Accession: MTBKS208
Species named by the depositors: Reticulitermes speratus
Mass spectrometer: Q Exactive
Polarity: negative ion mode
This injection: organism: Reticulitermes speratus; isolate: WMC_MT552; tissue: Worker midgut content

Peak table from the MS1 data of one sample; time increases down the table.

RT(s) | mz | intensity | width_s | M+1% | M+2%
238 | 266.9521 | 1.0e5 | 469 | - | -
241 | 498.7835 | 4.6e4 | 57 | - | -
243 | 455.7864 | 4.6e4 | 20 | - | -
255 | 260.9163 | 4.3e4 | 175 | - | -
258 | 228.9599 | 1.3e5 | 779 | - | -
268 | 295.9052 | 8.1e4 | 561 | - | -
268 | 305.8606 | 4.2e4 | 77 | - | -
279 | 336.8586 | 3.0e5 | 8 | - | -
279 | 278.9026 | 2.2e5 | 186 | - | -
279 | 338.8587 | 1.2e5 | 559 | - | -
279 | 326.9030 | 9.9e4 | 17 | - | -
279 | 335.8619 | 9.8e4 | 102 | - | -
279 | 521.7732 | 9.5e4 | 8 | 27 | -
279 | 375.8432 | 9.0e4 | 267 | - | -
279 | 472.8334 | 8.8e4 | 11 | - | -
279 | 466.8159 | 6.8e4 | 8 | - | -
279 | 404.8461 | 6.4e4 | 12 | 25 | -
279 | 534.8032 | 6.1e4 | 12 | - | -
279 | 324.9080 | 5.3e4 | 31 | - | -
279 | 253.9603 | 5.3e4 | 477 | - | -
279 | 424.8329 | 5.2e4 | 12 | - | -
279 | 340.8541 | 4.8e4 | 34 | - | -
279 | 482.7893 | 4.7e4 | 8 | - | -
279 | 474.8334 | 4.6e4 | 153 | - | -
279 | 492.8209 | 4.5e4 | 13 | 41 | 58
279 | 396.8374 | 4.4e4 | 12 | - | -
279 | 484.7890 | 4.3e4 | 17 | - | -
279 | 326.8300 | 4.3e4 | 17 | - | -
281 | 469.8299 | 4.9e4 | 88 | - | -
284 | 551.2180 | 2.8e5 | 10 | 33 | -
284 | 505.2130 | 1.2e5 | 10 | 28 | -
284 | 541.1894 | 9.5e4 | 10 | 38 | -
284 | 568.2085 | 8.2e4 | 10 | - | -
290 | 327.8772 | 6.1e4 | 500 | - | -
316 | 272.9675 | 6.7e4 | 624 | - | -
316 | 328.9037 | 5.7e4 | 191 | - | -
318 | 394.2960 | 4.2e4 | 11 | - | -
326 | 242.9757 | 5.6e4 | 269 | - | -
326 | 288.9270 | 5.5e4 | 510 | - | -
328 | 254.9566 | 1.8e5 | 939 | - | -
